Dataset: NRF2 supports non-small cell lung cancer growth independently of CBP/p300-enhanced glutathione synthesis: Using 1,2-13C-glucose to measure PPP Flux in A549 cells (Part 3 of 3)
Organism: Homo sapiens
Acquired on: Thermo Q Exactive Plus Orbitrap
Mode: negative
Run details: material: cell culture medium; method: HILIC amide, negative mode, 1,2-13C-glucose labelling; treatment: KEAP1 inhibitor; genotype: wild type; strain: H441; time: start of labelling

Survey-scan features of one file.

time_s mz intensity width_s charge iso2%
220 310.902 1.0e5 7 - -
221 208.524 7.8e4 3 - -
221 94.979 6.6e5 14 - -
221 284.056 1.7e5 6 - -
221 121.028 7.6e5 25 - -
221 124.000 6.7e5 39 - -
221 166.022 2.7e5 12 - -
221 415.075 1.1e5 5 - -
221 209.004 8.4e4 18 - -
221 155.070 7.8e4 10 - -
221 162.939 7.8e4 9 - -
222 158.911 1.4e6 111 1 -
222 227.165 1.0e5 9 - -
222 448.079 1.0e5 4 - -
222 325.311 7.6e4 3 - -
222 117.927 8.4e5 2 - -
222 248.845 1.9e5 4 - -
222 202.072 1.6e5 2 - -
222 141.072 1.2e5 2 - -
222 249.104 8.3e4 2 - -
222 415.577 8.2e4 6 - -
222 122.023 7.4e4 3 - -
222 141.008 8.7e4 3 - -
222 239.201 7.4e4 4 - -
223 355.065 1.5e5 7 - -
223 418.057 1.3e5 11 - -
223 137.026 7.9e4 5 - -
223 363.056 1.2e5 6 - -
223 117.018 9.5e5 4 - -
223 125.899 2.2e5 3 - -
223 314.930 1.9e5 17 - -
223 463.012 1.2e5 14 - -
223 248.990 9.5e4 23 - -
223 102.055 8.8e4 6 - -
223 130.930 8.4e4 3 - -
223 197.008 8.2e4 12 - -
223 301.035 7.8e4 11 - -
224 173.045 8.6e5 5 1 -
224 217.011 1.6e5 2 - -
224 248.850 9.3e4 2 - -
224 193.013 7.5e4 14 - -
224 249.098 1.8e5 4 - -
224 140.963 1.2e5 2 - -
224 61.972 1.1e5 2 - -
224 234.975 8.5e4 14 - -
224 141.069 2.3e5 4 - -
224 145.086 8.3e4 10 - -
224 129.055 4.2e5 2 - -
225 188.056 4.0e5 4 - -
225 116.933 2.6e5 6 - -
225 300.009 1.2e5 8 - -
225 117.927 8.9e5 3 - -
225 125.899 2.6e5 4 - -
225 159.065 1.7e5 9 - -
225 286.912 1.3e5 16 - -
225 142.019 1.4e6 38 - -
226 127.896 1.2e5 12 - -
226 117.018 1.0e6 3 - -
226 125.899 2.5e5 4 - -
226 216.900 8.8e4 5 - -
226 101.980 8.6e4 14 - -
226 355.567 8.4e4 7 - -
226 123.901 5.5e5 3 - -
226 187.060 1.5e5 5 - -
226 122.023 7.1e4 3 - -
227 381.009 2.6e5 20 - -
227 140.961 2.4e5 4 - -
227 233.978 8.8e4 16 - -
227 223.019 6.2e5 35 1 -
227 89.023 4.9e5 34 - -
227 420.072 2.9e5 9 - -
227 305.023 2.6e5 18 - -
227 141.010 2.1e5 13 - -
227 217.011 1.4e5 5 - -
227 152.985 8.1e4 3 - -
227 148.969 1.5e5 17 - -
227 387.026 1.1e5 10 - -
228 121.028 6.6e5 2 - -
228 146.053 9.2e4 7 - -
228 294.982 9.0e4 4 - -
228 185.081 7.4e4 36 - -
228 123.901 5.9e5 2 - -
228 62.003 2.1e5 7 - -
228 416.581 7.7e4 3 - -
228 165.021 8.3e4 13 - -
229 249.099 1.7e5 7 - -
229 181.009 7.5e4 3 - -
229 217.107 7.3e4 4 - -
229 141.070 2.3e5 4 - -
229 74.032 9.0e4 6 - -
229 223.539 2.5e5 4 - -
229 365.061 7.9e4 2 - -
229 123.901 6.4e5 2 - -
229 115.039 5.6e5 81 - -
229 143.107 2.0e5 44 - -
229 290.984 9.6e4 3 - -
229 94.029 8.2e4 11 - -
229 425.049 8.0e4 4 - -
230 73.028 1.7e6 4 - -
230 145.049 9.4e5 7 - -
230 201.996 2.8e5 2 - -
230 125.899 2.1e5 1 - -
230 201.042 1.2e5 7 - -
230 216.944 9.6e4 3 - -
230 321.064 8.4e4 10 - -
230 223.038 7.7e5 12 - -
230 217.011 1.5e5 2 - -
230 199.022 7.2e4 2 - -
230 99.007 7.6e5 3 - -
230 299.056 3.4e5 5 1 -
230 130.991 2.0e5 3 - -
230 179.047 1.0e5 4 - -
230 153.030 7.6e4 14 - -
231 141.019 3.6e5 1 - -
231 369.097 1.1e5 6 - -
231 179.056 7.2e4 3 - -
231 140.961 2.1e5 6 - -
231 60.001 1.8e5 6 - -
231 327.087 1.6e5 4 - -
231 172.108 4.3e5 1 - -
231 82.028 1.9e5 27 - -
231 248.846 1.8e5 7 - -
231 159.029 1.6e5 9 - -
231 484.143 1.2e5 2 - -
231 384.097 9.0e4 3 - -
231 130.061 8.4e4 2 - -
231 189.076 8.3e4 3 - -
231 145.061 8.0e4 2 - -
231 399.126 7.4e4 4 - -
231 496.161 7.2e4 3 - -
232 279.094 1.8e6 2 1 -
232 301.076 1.6e6 3 - -
232 433.205 1.1e6 1 1 -
232 316.024 1.1e6 2 1 -
232 298.102 1.1e6 3 1 -
232 94.979 7.3e5 12 1 -
232 390.064 6.9e5 2 1 -
232 198.088 6.0e5 2 - -
232 455.187 4.8e5 2 1 -
232 374.088 3.4e5 2 - -
232 208.028 2.2e5 3 - -
232 380.105 1.9e5 4 - -
232 432.111 1.8e5 2 - -
232 402.100 1.5e5 2 - -
232 87.055 1.2e5 2 - -
232 142.040 9.0e4 5 - -
232 136.891 8.4e4 5 - -
232 122.023 7.0e4 2 - -
232 154.098 7.0e5 2 1 -
232 131.034 6.3e5 4 1 -
232 217.096 6.0e5 2 - -
232 136.990 3.2e5 55 - -
232 456.091 1.9e5 2 - -
232 238.081 1.6e5 2 - -
232 175.060 1.3e5 4 - -
232 401.078 1.2e5 7 - -
232 354.086 1.1e5 5 - -
232 189.040 9.7e4 5 - -
232 279.997 9.5e4 2 - -
232 187.024 9.2e4 4 - -
232 185.045 7.5e4 10 - -
232 179.033 7.2e4 4 - -
232 285.040 1.6e6 6 1 -
232 398.124 4.3e5 4 - -
232 161.045 3.0e5 6 - -
232 134.894 2.8e5 4 - -
232 185.117 1.7e5 37 - -
232 127.050 1.3e5 6 - -
232 214.083 1.0e5 2 - -
232 144.065 9.7e4 5 - -
232 433.068 1.3e6 6 1 -
232 310.036 1.0e6 31 1 -
232 103.002 6.4e5 13 - -
232 380.158 4.5e5 2 - -
232 425.123 3.1e5 4 - -
232 302.055 1.9e5 5 - -
232 302.080 1.8e5 2 - -
232 241.050 1.8e5 5 - -
232 128.034 1.4e5 5 - -
232 328.071 1.2e5 5 - -
232 208.032 9.1e4 2 - -
232 355.081 7.5e4 3 - -
232 152.046 7.2e4 12 - -
233 278.000 6.2e5 18 - -
233 88.039 5.5e5 4 - -
233 195.905 4.9e5 32 - -
233 348.042 2.5e5 4 - -
233 247.990 1.9e5 6 - -
233 330.032 5.0e5 5 1 -
233 121.040 1.4e5 3 - -
233 303.013 9.4e4 5 - -
233 203.055 9.3e4 4 - -
233 449.089 7.2e4 7 - -
233 295.085 7.0e4 8 - -
233 183.102 7.0e4 5 - -
233 272.883 5.7e5 31 - -
233 208.032 1.4e5 3 - -
234 173.003 1.3e5 15 - -
234 241.181 1.0e5 17 - -
234 435.084 2.2e5 5 1 -
234 217.038 1.4e5 4 - -
234 155.946 8.2e4 9 - -
234 125.899 1.4e5 3 - -
234 286.912 1.0e5 2 - -
234 122.023 8.3e4 4 - -
234 381.009 2.6e5 15 - -
235 447.083 1.1e6 13 - -
235 117.927 8.6e5 3 - -
235 166.014 7.2e4 10 - -
235 157.050 1.3e5 42 - -
235 121.039 9.0e4 2 - -
235 174.040 8.2e4 2 - -
235 141.023 7.9e4 11 - -
236 117.018 1.3e6 3 - -
236 116.933 2.7e5 5 - -
236 138.970 3.4e5 3 - -
236 448.087 2.7e5 8 - -
236 99.924 1.4e5 7 - -
236 449.063 1.0e5 4 - -
236 154.994 7.7e4 2 - -
237 356.058 7.5e5 8 - -
237 125.899 2.1e5 3 - -
237 294.982 7.0e4 6 - -
237 140.963 1.6e5 2 - -
237 237.951 8.1e4 3 - -
237 217.106 7.8e4 8 - -
237 355.557 1.8e6 8 1 -
237 141.070 1.9e5 9 - -
237 321.064 1.0e5 2 - -
237 373.083 9.2e4 10 - -
237 130.050 8.9e4 11 - -
237 266.046 8.9e4 3 - -
237 404.105 7.6e4 2 - -
238 249.100 1.6e5 9 - -
238 211.170 7.3e4 30 - -
238 125.899 2.2e5 6 - -
238 99.924 1.8e5 2 - -
238 217.011 1.4e5 4 - -
238 366.548 1.1e5 6 2 -
238 101.034 7.0e4 2 - -
238 117.927 9.2e5 3 - -
238 141.010 1.9e5 12 - -
238 121.040 1.2e5 3 - -
238 365.389 1.2e5 3 - -
238 147.029 9.3e4 11 - -
239 116.971 1.1e5 9 - -
239 327.063 8.5e5 9 1 -
239 333.562 1.7e5 6 - -
239 425.070 1.3e5 4 - -
239 154.994 8.6e4 3 - -
240 192.911 1.8e5 28 - -
240 76.969 9.7e4 5 - -
240 209.040 8.3e4 6 - -
240 176.949 7.8e4 4 - -
240 122.023 8.1e4 3 - -
240 96.975 6.5e5 17 - -
240 315.928 9.7e4 12 - -
240 254.961 8.9e4 16 - -
240 233.924 8.7e4 16 - -
240 209.934 7.1e4 15 - -
241 117.927 8.6e5 3 - -
241 98.971 3.4e5 12 - -
241 365.055 1.4e5 8 - -
241 277.713 1.0e5 7 3 -
241 66.008 1.0e5 25 - -
241 198.990 8.5e4 15 - -
241 428.064 8.0e4 6 - -
241 146.907 1.7e5 3 - -
241 114.933 4.5e5 62 - -
241 174.954 3.1e5 22 - -
241 417.575 1.5e5 7 - -
241 119.946 1.1e5 16 - -
241 140.961 1.7e5 5 - -
241 248.846 1.5e5 4 - -
241 121.040 1.3e5 3 - -
241 216.900 7.0e4 7 - -
242 217.011 1.4e5 5 - -
242 146.045 1.0e5 3 - -
243 118.926 2.3e5 4 - -
243 74.023 1.6e5 5 - -
243 317.030 7.7e4 4 - -
243 303.013 7.0e4 8 - -
243 173.957 4.5e5 40 - -
243 151.062 1.2e5 11 - -
243 174.961 1.1e5 30 - -
243 274.880 8.0e4 15 - -
243 342.567 4.2e5 6 2 -
243 125.899 2.1e5 2 - -
243 141.070 1.7e5 6 - -
243 249.100 1.5e5 6 - -
244 123.901 5.9e5 6 - -
244 350.860 8.9e4 6 - -
244 295.920 8.0e4 5 - -
244 141.008 7.2e4 3 - -
244 279.997 7.3e4 9 - -
244 125.899 2.4e5 3 - -
244 370.737 7.9e4 2 - -
245 117.927 8.7e5 6 - -
245 123.901 6.9e5 2 - -
245 233.978 9.5e4 4 - -
245 352.057 7.7e4 7 - -
245 545.015 7.4e4 5 - -
245 463.012 1.5e5 14 - -
245 123.055 1.3e5 20 - -
245 132.867 1.1e5 26 - -
245 217.106 7.8e4 7 - -
245 456.995 1.1e5 13 - -
245 371.570 7.7e4 6 2 -
245 118.050 1.1e5 10 - -
245 115.919 9.5e4 21 - -
246 143.914 1.4e5 19 - -
246 196.902 1.3e5 16 - -
246 423.589 1.2e5 5 - -
246 141.010 1.6e5 7 - -
246 367.040 1.5e5 5 2 -
246 129.018 1.4e5 17 - -
246 342.051 9.7e4 2 - -
246 116.971 9.0e4 6 - -
247 478.986 8.8e4 2 - -
247 122.023 7.9e4 7 - -
247 217.012 1.5e5 2 - -
248 116.933 3.3e5 12 - -
248 143.990 2.5e5 20 - -
248 140.961 1.7e5 4 - -
248 248.846 1.5e5 4 - -
248 197.993 1.2e5 21 - -
248 320.997 8.3e4 6 - -
248 155.107 8.0e4 5 - -
248 169.877 2.8e5 5 - -
248 145.061 2.4e5 4 - -
248 402.578 1.3e5 5 - -
248 121.040 1.4e5 6 - -
248 169.072 8.1e4 6 - -
248 412.957 7.5e4 3 - -
248 314.980 3.3e5 4 - -
248 237.364 1.2e5 4 - -
248 141.023 1.2e5 2 - -
248 143.034 7.0e4 3 - -
249 254.968 9.4e4 3 - -
249 375.027 1.3e5 3 - -
249 195.050 7.7e4 5 - -
249 142.974 4.7e5 4 - -
249 238.994 1.7e5 3 - -
249 162.939 8.3e5 3 - -
249 396.983 1.2e5 7 - -
249 101.980 9.4e4 5 - -
250 237.030 2.3e5 7 - -
250 62.003 1.7e5 3 - -
250 159.964 1.0e5 3 - -
250 139.974 8.3e4 3 - -
250 99.019 7.8e4 18 - -
250 357.052 2.5e5 5 - -
250 366.002 1.1e5 5 - -
250 327.858 8.8e4 3 - -
250 132.029 8.5e4 9 - -
251 104.034 1.5e5 5 - -
251 140.963 1.3e5 3 - -
251 327.086 8.1e4 3 - -
251 248.990 8.1e4 9 - -
251 217.106 7.1e4 10 - -
251 270.935 7.1e4 5 - -
251 234.976 8.7e4 3 - -
251 125.899 2.6e5 8 - -
251 164.020 1.5e5 3 - -
252 141.070 1.6e5 9 - -
252 278.981 7.2e4 2 - -
252 179.055 1.3e6 2 1 -
252 142.025 9.1e4 2 - -
252 222.061 7.9e4 3 - -
252 239.077 1.5e6 2 1 -
252 215.032 3.5e5 3 - -
252 242.051 3.1e5 2 - -
252 249.100 1.4e5 9 - -
252 217.029 1.1e5 2 - -
252 125.899 3.0e5 3 - -
252 217.011 1.5e5 9 - -
252 131.045 1.5e5 4 - -
252 381.009 1.4e5 3 - -
252 410.049 1.3e5 5 - -
253 350.028 1.1e5 4 - -
253 348.042 1.8e5 4 - -
253 130.991 1.7e5 3 - -
253 295.920 7.1e4 2 - -
253 313.931 5.7e5 3 - -
253 141.523 2.6e5 5 - -
253 391.909 7.3e4 2 - -
253 163.519 6.6e5 6 - -
253 160.892 3.3e5 5 - -
253 99.924 1.6e5 6 - -
253 281.983 8.6e4 5 - -
253 200.023 8.4e4 5 - -
254 240.870 1.1e6 4 - -
254 237.871 7.3e5 3 - -
254 238.870 7.0e5 4 - -
254 162.892 4.8e5 4 - -
254 159.893 3.4e5 4 - -
254 156.894 2.9e5 4 - -
254 350.860 1.4e5 6 - -
254 282.719 8.9e4 6 - -
254 316.847 8.7e4 2 - -
